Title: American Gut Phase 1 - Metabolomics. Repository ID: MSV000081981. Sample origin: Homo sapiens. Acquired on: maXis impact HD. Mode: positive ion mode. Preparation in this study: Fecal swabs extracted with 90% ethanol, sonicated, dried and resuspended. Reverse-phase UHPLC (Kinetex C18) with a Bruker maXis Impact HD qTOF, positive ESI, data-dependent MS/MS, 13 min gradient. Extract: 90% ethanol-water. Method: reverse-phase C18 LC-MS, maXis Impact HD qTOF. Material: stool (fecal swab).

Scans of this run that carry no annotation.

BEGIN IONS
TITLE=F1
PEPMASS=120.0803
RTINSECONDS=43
103.0542 105
120.0807 999
END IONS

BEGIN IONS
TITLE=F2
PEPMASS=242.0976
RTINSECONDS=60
99.0956 70
112.0765 50
120.0524 76
165.1287 70
177.0719 84
196.1072 53
205.9970 64
215.1393 56
223.1811 62
242.1013 999
END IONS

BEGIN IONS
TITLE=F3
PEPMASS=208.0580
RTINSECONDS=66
77.0627 68
89.0578 62
103.0411 255
107.0699 68
117.0511 54
118.0629 60
129.0498 76
146.0596 999
147.0645 125
169.0183 71
174.9848 111
186.9905 54
190.0455 236
208.0591 62
END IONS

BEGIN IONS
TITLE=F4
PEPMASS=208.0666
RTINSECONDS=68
77.0570 117
87.0423 125
89.0627 193
103.0384 183
121.0461 64
138.9965 83
146.0593 999
146.1384 90
147.0623 247
148.0339 125
153.0779 59
161.0542 71
163.0983 215
165.0963 71
166.0958 68
174.0313 64
184.9693 98
191.0849 88
END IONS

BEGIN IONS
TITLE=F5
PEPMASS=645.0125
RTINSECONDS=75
147.0288 402
217.9547 363
286.0564 221
330.8625 285
335.1389 311
345.1460 298
410.8708 234
460.9126 363
466.0122 389
488.9131 480
497.9998 376
501.0613 532
506.5262 376
583.1126 311
598.1298 234
611.9318 298
631.8297 350
645.0060 999
END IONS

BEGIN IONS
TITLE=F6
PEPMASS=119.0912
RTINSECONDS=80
97.0085 656
102.0583 468
112.9630 250
116.0058 781
119.0916 999
END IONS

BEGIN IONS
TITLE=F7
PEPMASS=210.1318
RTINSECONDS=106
95.0131 444
118.0729 481
133.0863 851
155.1006 463
163.0844 333
172.9659 407
177.0493 999
194.9800 962
210.1311 463
END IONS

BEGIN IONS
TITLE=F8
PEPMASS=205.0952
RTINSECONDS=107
117.0565 19
118.0596 37
120.0828 17
130.0622 40
132.0833 75
144.0820 127
146.0607 229
147.0664 57
158.0793 29
159.0936 104
169.0926 18
170.0595 51
186.9268 26
187.9753 18
188.0337 17
188.0706 999
189.0734 74
205.0969 91
END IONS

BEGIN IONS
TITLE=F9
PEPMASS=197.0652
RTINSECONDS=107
83.0829 85
95.0578 126
112.0765 82
140.0484 133
151.0727 112
162.0900 116
182.0462 99
197.0648 999
END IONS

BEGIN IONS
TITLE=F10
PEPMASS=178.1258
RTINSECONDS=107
91.0546 181
119.0488 169
135.9268 59
149.0049 52
153.0884 40
158.0475 72
164.0666 38
178.1236 999
END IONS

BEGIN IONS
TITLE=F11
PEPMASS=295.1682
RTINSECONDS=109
84.0371 59
102.0920 83
112.0500 92
116.0714 64
130.0834 142
140.0439 68
149.0697 76
176.0192 66
183.1000 59
197.0393 76
211.0877 57
225.1136 83
236.0743 71
246.9012 59
253.1137 94
259.1170 85
272.9158 94
295.1648 999
END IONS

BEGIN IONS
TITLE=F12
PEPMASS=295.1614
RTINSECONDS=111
84.0794 117
85.0639 55
126.0916 58
130.0889 87
137.1077 55
138.1275 79
140.1127 58
171.0836 49
182.1166 49
185.0663 49
186.0497 51
191.1194 49
225.1183 51
242.0161 75
249.1303 64
293.1399 53
293.1712 115
295.1646 999
END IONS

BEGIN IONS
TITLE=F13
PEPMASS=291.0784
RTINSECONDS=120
133.0139 40
159.0784 41
174.1143 35
178.0479 31
195.0563 41
200.0650 58
221.0669 52
230.0550 37
231.0854 82
246.1485 34
249.2313 38
251.0822 37
261.1236 35
270.0962 32
288.1107 40
289.0893 810
289.1752 46
291.0810 999
END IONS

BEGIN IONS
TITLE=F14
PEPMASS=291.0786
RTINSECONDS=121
99.1014 34
106.8685 39
115.0086 42
147.0665 28
147.9878 33
177.0428 89
195.0510 41
203.0570 32
207.0494 52
221.0743 123
231.0838 75
243.1489 57
248.0396 31
249.0665 37
265.0910 67
288.7967 29
289.0906 999
291.0812 844
END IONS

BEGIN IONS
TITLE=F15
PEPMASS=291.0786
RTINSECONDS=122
114.9964 31
118.9993 27
133.0161 72
177.0429 28
179.0544 47
195.0553 59
207.0529 27
211.1166 28
221.0622 75
231.0831 124
232.0876 27
235.0384 31
243.1533 78
265.0999 37
267.3204 28
274.1508 27
289.0869 999
291.0823 541
END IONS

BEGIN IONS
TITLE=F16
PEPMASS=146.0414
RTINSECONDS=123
87.0444 135
100.0281 191
113.0374 174
122.0241 129
126.0448 746
133.0316 517
134.0320 140
141.0459 90
146.0409 999
END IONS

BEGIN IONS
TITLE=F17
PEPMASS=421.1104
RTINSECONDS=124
83.0478 55
130.0495 59
151.0453 68
158.0636 65
173.0604 97
174.0594 57
207.0992 53
234.0366 85
239.0886 61
253.1644 103
263.8970 53
323.0941 53
331.2169 57
347.1273 55
350.6744 89
353.0850 53
390.1641 70
421.1102 999
END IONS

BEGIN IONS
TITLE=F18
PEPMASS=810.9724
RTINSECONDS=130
126.0575 122
128.0739 129
138.0554 337
168.0667 208
170.0800 893
171.0858 139
188.0929 999
389.9951 132
403.1375 265
405.1487 258
406.1545 146
421.1501 291
423.1511 126
460.0000 116
506.0805 116
608.2328 288
609.2297 182
665.1827 136
END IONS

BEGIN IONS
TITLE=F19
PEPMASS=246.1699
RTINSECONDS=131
85.0295 999
124.0882 316
156.0815 450
159.0917 225
160.0787 308
162.0213 383
168.1100 291
172.1110 275
187.0944 624
188.0701 566
191.0592 258
200.0546 266
213.0688 225
214.0777 458
219.1080 308
225.0261 266
227.1458 308
229.0936 225
END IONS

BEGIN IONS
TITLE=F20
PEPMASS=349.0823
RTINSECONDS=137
133.0173 903
145.0181 999
159.0344 864
167.0872 980
177.0463 903
179.0009 884
205.0143 826
239.0758 692
257.0692 634
258.1389 596
265.0941 711
268.0187 980
276.1244 769
291.0752 576
291.1726 653
305.0635 711
318.9510 615
347.1802 576
END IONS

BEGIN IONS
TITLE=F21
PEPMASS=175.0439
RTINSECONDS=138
100.0739 43
126.0440 51
132.0480 73
132.9785 55
133.0347 138
134.0590 37
135.0493 55
146.0421 361
147.0452 43
155.0497 126
156.1044 47
156.9392 55
158.9730 115
175.0429 999
END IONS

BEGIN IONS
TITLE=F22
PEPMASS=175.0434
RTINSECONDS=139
83.0663 157
113.0354 74
125.0008 55
133.0308 123
146.0411 139
147.0381 111
153.9584 62
154.8260 65
155.0477 77
157.1251 74
157.9966 55
175.0439 999
END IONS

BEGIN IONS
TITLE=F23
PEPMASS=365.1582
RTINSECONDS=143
84.0751 20
86.0941 25
152.0076 23
159.1376 28
163.0270 28
177.1344 41
182.0809 66
194.0924 26
233.1345 23
251.0885 20
277.0909 40
296.0008 25
331.0768 25
354.1510 20
359.2477 22
363.1603 170
363.2119 27
365.1569 999
END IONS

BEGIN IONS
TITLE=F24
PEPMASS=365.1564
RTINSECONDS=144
85.0310 9
126.0885 8
144.0723 10
182.0784 36
186.1211 10
188.8402 8
242.1244 8
257.0562 9
279.0599 8
281.0813 9
300.0395 9
305.1536 49
306.1562 11
313.9568 11
322.1099 9
329.0845 16
363.1617 536
365.1576 999
END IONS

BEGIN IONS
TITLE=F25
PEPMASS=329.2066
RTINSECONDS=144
87.0433 21
89.0594 892
90.0630 53
107.0699 29
131.0694 17
133.0856 999
134.0884 96
135.0921 19
177.1118 414
178.1156 43
195.1217 28
221.1373 82
239.1495 79
283.1752 74
284.1813 15
309.1895 15
327.2014 915
329.2068 47
END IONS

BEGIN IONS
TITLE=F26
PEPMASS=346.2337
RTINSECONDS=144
87.0435 15
89.0594 384
90.0630 33
107.0698 12
133.0856 370
134.0895 37
177.1120 191
178.1165 25
183.0794 22
221.1374 45
239.1491 40
283.1741 31
327.2012 999
328.2042 281
329.2075 50
344.2282 56
END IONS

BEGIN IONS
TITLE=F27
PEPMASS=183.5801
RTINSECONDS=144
100.9903 80
113.0207 38
113.0341 35
113.9633 43
124.0724 38
126.0449 136
136.0789 36
139.0518 287
145.0164 91
148.0569 217
158.0415 40
161.0654 999
162.0559 44
163.0275 153
163.0602 43
170.1042 40
181.0344 129
182.0799 36
END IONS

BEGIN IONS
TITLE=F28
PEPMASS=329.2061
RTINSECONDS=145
87.0418 14
89.0593 909
90.0624 55
91.0727 11
107.0693 40
133.0854 984
134.0885 107
177.1120 452
178.1141 48
195.1213 21
221.1380 68
222.1386 11
239.1478 68
265.1653 12
283.1749 73
284.1773 11
327.2013 999
329.2061 23
END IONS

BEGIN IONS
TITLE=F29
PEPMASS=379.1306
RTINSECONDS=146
145.0158 15
189.0441 11
207.0550 32
221.0682 18
233.0703 27
251.0795 50
261.1280 21
265.0988 12
277.0947 43
319.1363 186
320.1446 32
321.1240 20
377.1414 999
379.1308 448
END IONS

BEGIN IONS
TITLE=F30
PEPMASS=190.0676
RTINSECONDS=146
100.9939 12
117.0338 15
125.0935 10
126.0448 69
135.0481 22
139.0502 71
142.0376 11
145.0151 21
148.0555 80
157.0647 12
159.0443 14
160.1064 14
161.0656 252
163.0296 38
168.0528 67
168.8962 21
169.0578 24
190.0676 999
END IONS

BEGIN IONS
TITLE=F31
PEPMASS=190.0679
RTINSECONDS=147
118.0552 15
126.0438 95
135.0488 21
137.0111 22
139.0528 206
139.1627 15
146.0387 62
147.0364 20
148.0600 67
152.0618 42
155.0469 29
161.0652 340
163.0266 20
163.0584 16
167.9748 32
168.0528 42
181.0200 19
190.0674 999
END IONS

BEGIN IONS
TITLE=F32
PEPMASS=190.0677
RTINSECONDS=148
113.0368 25
117.0377 30
139.0517 150
139.9817 22
144.0428 40
146.0426 33
148.0554 150
152.0614 27
157.0981 36
159.0278 50
160.0621 46
161.0643 303
166.1867 26
168.0536 113
176.0500 23
177.0425 64
185.1316 23
190.0682 999
END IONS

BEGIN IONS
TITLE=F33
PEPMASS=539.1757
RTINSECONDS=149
120.0804 50
132.0849 55
198.0733 39
199.1797 39
201.1242 50
222.0909 40
243.0786 38
251.0941 44
324.0596 46
414.2094 39
419.2246 93
440.1577 38
446.6648 50
481.1142 40
536.2565 42
537.1888 59
537.2612 47
539.1755 999
END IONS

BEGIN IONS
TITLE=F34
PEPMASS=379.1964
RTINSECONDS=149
243.0909 11
277.0955 13
319.1335 171
321.1399 14
377.0620 10
377.1415 999
379.1923 40
END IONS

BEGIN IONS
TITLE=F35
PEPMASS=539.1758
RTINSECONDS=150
175.0836 67
183.0807 67
187.1306 82
221.0825 125
229.0616 69
263.0571 116
300.0730 98
377.1394 91
400.1987 98
419.2229 105
423.0729 67
450.1800 94
525.5386 80
528.5750 76
529.2870 67
536.7265 76
537.2053 165
539.1746 999
END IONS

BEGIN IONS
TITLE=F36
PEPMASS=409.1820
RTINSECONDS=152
108.0246 17
132.0764 14
136.0722 11
185.0127 20
185.9890 14
191.0693 13
208.0966 12
224.1098 17
242.0764 13
264.9984 16
291.1006 12
307.1161 26
343.1459 11
361.1517 16
363.1585 16
380.1652 17
407.1878 143
409.1834 999
END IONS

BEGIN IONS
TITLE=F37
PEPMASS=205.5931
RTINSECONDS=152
92.0289 36
117.0681 28
126.0408 33
139.0523 211
144.9966 44
145.0167 156
146.0261 44
148.0560 231
153.0659 33
160.0296 34
161.0649 829
163.0257 244
174.0629 35
177.9607 33
181.0382 79
183.0775 999
189.0462 53
199.0412 31
END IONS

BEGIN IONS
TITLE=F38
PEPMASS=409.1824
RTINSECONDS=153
189.0469 9
295.1292 11
349.1796 75
350.1829 26
407.1072 20
407.1888 896
409.1834 999
END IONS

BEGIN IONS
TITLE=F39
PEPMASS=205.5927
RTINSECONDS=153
113.0493 34
119.0026 32
126.0446 88
135.0515 39
139.0522 54
145.0167 110
148.0556 123
152.0595 110
161.0649 835
162.0655 33
163.0275 291
174.1036 40
181.0397 136
181.0945 42
183.0777 999
184.0802 90
189.0418 131
END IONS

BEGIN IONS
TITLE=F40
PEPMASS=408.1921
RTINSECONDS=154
349.1836 538
350.1883 87
408.1924 999
END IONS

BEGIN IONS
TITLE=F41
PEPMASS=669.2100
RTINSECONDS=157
103.0386 156
116.0249 28
119.0717 33
131.0709 28
133.0847 32
147.0636 55
147.0972 26
156.0121 557
158.0082 38
235.1201 77
271.0317 999
272.0314 41
273.0258 51
353.1820 120
354.1835 28
399.1865 556
400.1943 85
666.2838 30
END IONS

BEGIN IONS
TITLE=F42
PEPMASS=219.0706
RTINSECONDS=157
87.0455 22
97.0877 22
129.0230 27
133.0316 20
139.0520 36
142.0431 22
146.0440 93
148.0572 42
150.0560 31
153.0249 21
155.0460 22
161.0647 159
168.0549 240
181.0605 48
190.0664 117
191.0667 28
193.0025 28
219.0697 999
END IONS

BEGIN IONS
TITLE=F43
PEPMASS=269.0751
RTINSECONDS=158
89.0140 69
92.0477 136
108.0473 73
130.0274 271
131.0472 70
146.0454 46
156.0109 999
164.0504 91
173.0511 54
177.0197 87
177.0416 60
186.0441 173
195.0482 612
204.0562 87
234.0707 46
241.0362 59
252.0360 51
267.1518 47
END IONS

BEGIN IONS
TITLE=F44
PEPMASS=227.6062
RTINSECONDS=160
126.0443 68
131.0840 40
139.0517 176
145.0177 149
148.0557 41
161.0176 55
161.0674 223
163.0278 243
174.0726 35
181.0403 153
183.0773 392
189.0443 214
196.0822 51
205.0917 999
206.0901 42
207.0536 447
208.0980 44
225.0641 92
END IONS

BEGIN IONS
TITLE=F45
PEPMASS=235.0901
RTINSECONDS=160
89.0572 58
116.9634 50
138.0285 73
147.0381 418
156.0264 42
159.0503 48
160.0421 73
161.0592 45
169.0460 46
182.0584 174
192.0691 44
204.0678 118
205.0169 126
206.0251 39
212.9794 46
213.0776 162
231.0353 85
235.0904 999
END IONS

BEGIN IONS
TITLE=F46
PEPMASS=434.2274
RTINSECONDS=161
87.0429 16
89.0593 358
90.0618 15
133.0856 396
134.0891 32
177.1118 196
178.1144 21
221.1379 64
227.1041 70
265.1654 23
283.1739 15
309.1897 14
327.2016 34
371.2271 38
415.2538 999
416.2572 228
417.2588 52
432.2804 318
END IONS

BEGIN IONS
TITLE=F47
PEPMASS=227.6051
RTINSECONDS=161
89.0564 48
126.0425 58
139.0511 66
145.0155 240
153.0692 52
161.0115 52
161.0650 815
163.0264 338
174.0717 62
181.0371 128
183.0782 682
189.0427 221
196.0819 61
205.0904 999
206.0923 94
207.0546 459
208.0968 99
225.0591 99
END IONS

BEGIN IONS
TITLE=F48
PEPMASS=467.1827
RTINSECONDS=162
145.0150 17
163.0286 23
189.0439 21
207.0537 62
221.0674 17
233.0703 55
247.0921 15
251.0833 33
265.0956 23
277.0925 46
349.1809 24
365.1447 23
379.1616 15
407.1869 80
408.1891 33
423.1646 15
465.1940 418
467.1838 999
END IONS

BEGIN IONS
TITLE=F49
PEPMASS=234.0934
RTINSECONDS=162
126.0426 30
133.0163 24
139.0508 79
145.0196 33
146.0404 23
152.0598 30
155.0476 29
161.0642 234
163.0265 46
168.0549 28
174.0739 38
181.0395 29
181.0641 20
183.0775 149
203.0735 19
205.0924 189
207.0584 32
234.0940 999
END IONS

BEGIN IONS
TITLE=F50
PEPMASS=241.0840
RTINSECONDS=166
116.0732 53
119.0843 89
146.0365 63
148.0548 118
152.0605 101
159.0519 53
165.0856 109
166.0811 56
168.0536 106
181.0419 55
188.0990 58
190.0695 125
203.0742 190
212.0797 167
213.0725 63
219.0809 94
225.1101 79
241.0859 999
END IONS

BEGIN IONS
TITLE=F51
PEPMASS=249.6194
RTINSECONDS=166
89.0587 64
139.0477 120
145.0157 158
148.0578 86
161.0639 380
163.0281 273
174.0728 98
181.0368 162
183.0791 292
189.0444 149
196.0856 126
205.0914 483
207.0544 519
225.0651 149
227.1050 999
233.0713 336
END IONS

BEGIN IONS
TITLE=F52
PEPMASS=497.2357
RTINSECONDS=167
437.2368 140
438.2381 26
495.2415 999
497.2379 234
END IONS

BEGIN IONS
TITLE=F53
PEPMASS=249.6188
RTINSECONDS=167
139.0483 56
145.0168 220
161.0657 378
163.0277 190
174.0713 139
181.0399 111
183.0780 279
184.0972 45
189.0416 215
190.0549 40
196.0846 104
205.0915 526
207.0538 542
218.1022 41
225.0645 97
227.1033 999
228.7643 39
233.0686 393
END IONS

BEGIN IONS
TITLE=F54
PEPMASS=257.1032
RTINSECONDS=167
138.0304 128
139.0502 130
146.0396 236
147.0379 482
148.0395 171
155.0470 232
159.0512 160
160.0429 174
161.0654 512
174.0736 151
178.9995 132
181.0668 204
183.0776 385
203.0760 151
205.0901 281
227.1037 304
249.0382 169
257.1041 999
END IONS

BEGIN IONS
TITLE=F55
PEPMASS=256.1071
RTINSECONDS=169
139.0499 127
146.0424 62
147.0375 40
152.0582 89
161.0642 131
163.0294 55
168.0553 46
174.0729 76
177.0603 44
181.0652 51
183.0771 159
205.0918 170
207.0551 60
227.1079 145
233.0699 56
234.0971 61
251.0721 36
256.1074 999
END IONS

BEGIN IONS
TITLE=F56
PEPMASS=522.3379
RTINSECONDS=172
87.0431 32
89.0593 464
131.0701 26
133.0855 474
134.0897 31
177.1121 230
221.1375 69
265.1645 37
271.1310 49
283.1742 19
309.1898 29
415.2534 27
459.2799 31
503.3065 999
504.3098 223
505.3119 58
520.3328 918
522.3390 53
END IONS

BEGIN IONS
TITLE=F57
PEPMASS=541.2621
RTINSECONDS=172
169.0006 6
207.0541 5
214.1527 6
271.1302 13
271.6988 6
334.1822 5
403.1007 9
469.6914 7
481.2587 7
529.2319 5
539.2615 42
541.2616 999
END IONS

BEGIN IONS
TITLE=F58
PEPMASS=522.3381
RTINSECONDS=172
87.0436 31
89.0592 412
131.0704 22
133.0855 450
134.0888 32
177.1115 211
221.1378 68
265.1639 40
271.1305 52
309.1902 31
353.2158 21
415.2536 19
459.2796 33
503.3062 999
504.3088 219
505.3110 50
520.3328 859
522.3383 47
END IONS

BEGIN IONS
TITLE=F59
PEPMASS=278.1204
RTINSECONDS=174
147.0380 58
159.0493 41
161.0639 50
163.0285 55
168.0539 82
174.0735 95
181.0637 79
183.0771 112
196.0856 95
203.0752 45
204.0750 52
205.0910 72
225.0904 59
227.1048 209
249.1147 103
251.0765 45
256.1096 56
278.1202 999
END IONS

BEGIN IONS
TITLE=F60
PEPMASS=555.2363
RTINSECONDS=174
145.0179 10
155.0693 10
163.0242 15
177.0459 11
207.0522 49
221.0691 11
233.0669 21
251.0872 26
259.0851 10
277.0928 14
344.1992 11
393.2137 14
437.2354 18
495.2430 24
496.2451 15
497.2242 10
553.2480 236
555.2382 999
END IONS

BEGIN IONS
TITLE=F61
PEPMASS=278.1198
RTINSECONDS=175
139.0544 54
148.0533 39
159.0503 79
161.0645 95
168.0568 59
174.0706 64
181.0625 48
183.0746 100
196.0880 68
205.0137 40
205.0920 188
207.0512 45
227.1064 161
234.1002 51
247.1009 73
249.1168 76
251.0790 46
278.1190 999
END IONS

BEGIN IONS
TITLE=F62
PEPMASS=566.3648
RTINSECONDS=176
87.0438 26
89.0592 320
90.0629 13
131.0704 19
133.0857 363
134.0891 24
177.1116 148
178.1154 14
221.1382 40
265.1631 24
293.1438 37
309.1896 18
503.3078 18
547.3325 644
548.3358 172
549.3383 40
564.3594 999
566.3622 60
END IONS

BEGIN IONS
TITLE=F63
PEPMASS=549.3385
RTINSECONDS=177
87.0439 48
89.0595 583
131.0701 50
133.0857 810
134.0892 58
175.0964 49
177.1120 524
178.1153 46
221.1384 182
265.1643 99
283.1754 43
309.1906 67
327.2012 37
353.2163 45
459.2797 42
503.3065 57
547.3331 999
549.3387 65
END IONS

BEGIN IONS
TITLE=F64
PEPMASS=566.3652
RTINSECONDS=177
87.0434 25
89.0593 315
90.0626 15
131.0690 14
133.0858 331
134.0891 27
177.1120 145
221.1382 46
265.1649 32
293.1430 37
309.1901 18
353.2150 21
503.3051 14
547.3329 686
548.3358 163
549.3383 41
564.3591 999
566.3651 52
END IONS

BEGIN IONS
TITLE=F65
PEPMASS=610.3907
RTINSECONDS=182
87.0436 31
89.0594 287
90.0626 11
131.0695 12
133.0856 302
134.0892 24
175.0959 14
177.1117 102
178.1158 12
221.1380 31
265.1639 13
309.1900 14
547.3328 11
591.3583 463
592.3621 120
593.3644 29
608.3855 999
610.3909 60
END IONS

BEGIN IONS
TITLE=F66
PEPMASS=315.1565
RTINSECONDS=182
89.0610 38
133.0845 32
144.0795 29
161.0645 30
163.0278 29
174.0689 38
177.1141 33
188.1062 24
189.0456 24
196.0906 29
207.0533 102
218.0967 32
233.0674 33
240.1109 26
251.0808 60
277.0933 80
293.1454 101
315.1556 999
END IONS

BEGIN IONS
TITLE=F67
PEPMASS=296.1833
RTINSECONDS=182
80.0540 123
89.0590 999
90.0626 39
102.0681 339
124.0806 130
133.0853 976
142.0913 48
146.0935 119
147.0970 65
155.0293 41
155.0690 38
155.0997 392
164.1091 54
174.1024 39
177.1100 317
178.1193 74
214.1122 50
221.1421 45
END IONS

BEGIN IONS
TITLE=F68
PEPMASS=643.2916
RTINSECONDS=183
525.2882 59
526.2899 18
583.2937 202
584.2955 53
585.3025 13
641.1903 11
641.2991 999
643.2994 146
END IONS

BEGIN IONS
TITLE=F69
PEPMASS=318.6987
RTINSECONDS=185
80.0544 192
87.0434 47
89.0594 999
90.0618 43
102.0672 260
107.0703 41
111.0721 49
124.0803 250
131.0705 31
133.0858 980
134.0880 31
146.0942 121
155.0992 305
164.1045 55
168.1080 37
177.1117 400
199.1251 86
221.1372 77
END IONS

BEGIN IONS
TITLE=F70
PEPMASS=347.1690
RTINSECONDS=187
89.0620 18
127.0373 10
133.0854 11
133.1054 9
147.0345 13
179.0038 10
201.0432 10
202.0144 11
204.0616 11
215.0556 10
222.0773 12
277.0843 11
295.0985 16
304.1143 10
345.0680 11
345.1541 35
345.6645 13
347.1674 999
END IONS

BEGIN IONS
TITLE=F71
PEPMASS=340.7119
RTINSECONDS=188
80.0541 188
87.0435 49
89.0593 999
90.0627 60
102.0670 225
107.0705 39
111.0728 77
124.0801 221
131.0702 36
133.0854 968
134.0890 55
146.0944 94
155.0988 297
164.1047 32
177.1120 450
178.1154 42
199.1259 110
221.1381 82
END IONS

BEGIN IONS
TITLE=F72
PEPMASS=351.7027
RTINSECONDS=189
89.0593 999
90.0628 72
107.0702 37
131.0691 34
133.0854 608
134.0898 44
135.0970 42
144.0775 620
166.0906 503
175.0951 69
177.1121 270
178.1163 48
188.1029 364
210.1156 164
221.1371 87
239.1481 29
265.1640 37
283.1718 75
END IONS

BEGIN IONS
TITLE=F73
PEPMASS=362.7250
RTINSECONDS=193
80.0539 150
87.0423 63
89.0593 979
90.0626 51
102.0671 223
111.0730 60
124.0803 214
131.0688 35
133.0856 999
134.0884 30
146.0951 108
155.0990 214
164.1033 62
177.1129 445
199.1263 94
221.1370 80
239.1425 34
283.1729 42
END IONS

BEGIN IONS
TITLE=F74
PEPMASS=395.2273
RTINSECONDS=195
87.0455 76
89.0596 999
102.0667 95
124.0791 83
133.0852 820
134.0902 95
144.0771 305
155.1004 88
166.0902 362
175.0947 78
177.1115 435
188.1027 213
199.1257 127
210.1157 120
221.1374 232
243.1510 75
283.1723 73
395.2252 101
END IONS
